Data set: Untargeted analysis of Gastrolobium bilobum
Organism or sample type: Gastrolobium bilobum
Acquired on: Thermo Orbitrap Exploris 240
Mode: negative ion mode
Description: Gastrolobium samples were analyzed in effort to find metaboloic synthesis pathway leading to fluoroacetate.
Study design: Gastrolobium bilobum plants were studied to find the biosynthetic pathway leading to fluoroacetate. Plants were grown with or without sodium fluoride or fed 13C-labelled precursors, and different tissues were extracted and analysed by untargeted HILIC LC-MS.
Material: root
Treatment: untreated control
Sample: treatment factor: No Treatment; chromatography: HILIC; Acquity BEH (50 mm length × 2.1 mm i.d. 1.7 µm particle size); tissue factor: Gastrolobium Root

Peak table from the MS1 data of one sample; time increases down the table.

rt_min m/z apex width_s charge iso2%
1.73 164.8362 5.2e4 2 - -
1.74 170.8708 1.9e5 3 - -
1.74 397.0679 9.3e4 1 - -
1.74 274.8899 8.8e4 5 - -
1.74 251.0204 6.2e4 3 - -
1.74 300.0493 5.0e4 1 - -
1.74 332.8486 4.7e4 4 - -
1.74 243.0622 5.4e5 1 1 -
1.74 347.0707 4.6e5 1 1 -
1.74 172.8678 1.2e5 2 - -
1.74 68.0016 1.1e5 3 - -
1.74 233.9299 9.7e4 2 - -
1.74 270.8796 5.7e4 3 - -
1.74 322.0311 4.9e4 1 - -
1.74 284.0751 4.7e4 1 - -
1.74 187.0379 5.0e5 1 - -
1.74 197.0666 4.0e5 2 - -
1.74 279.0834 3.9e5 2 - -
1.74 232.9314 3.5e5 3 1 -
1.74 187.9418 3.1e5 2 - -
1.74 151.0612 2.4e5 1 - -
1.74 180.8996 2.0e5 8 - -
1.74 189.0350 1.8e5 1 - -
1.74 160.8420 1.6e5 2 - -
1.74 102.9568 1.5e5 10 - -
1.74 88.0040 5.9e4 3 - -
1.74 99.0088 4.9e4 2 - -
1.74 296.9815 2.4e5 11 - -
1.74 162.8391 1.5e5 1 - -
1.74 265.0541 1.3e5 1 - -
1.74 253.0160 4.7e4 3 - -
1.74 126.8810 4.7e4 2 - -
1.74 122.9755 4.6e4 8 - -
1.75 232.1190 1.4e5 2 - -
1.75 68.9957 2.4e5 3 - -
1.75 301.0840 1.8e5 1 - -
1.75 317.0579 1.4e5 1 - -
1.75 385.0453 7.6e4 1 - -
1.75 379.0267 5.4e4 1 - -
1.75 254.9056 4.9e4 6 - -
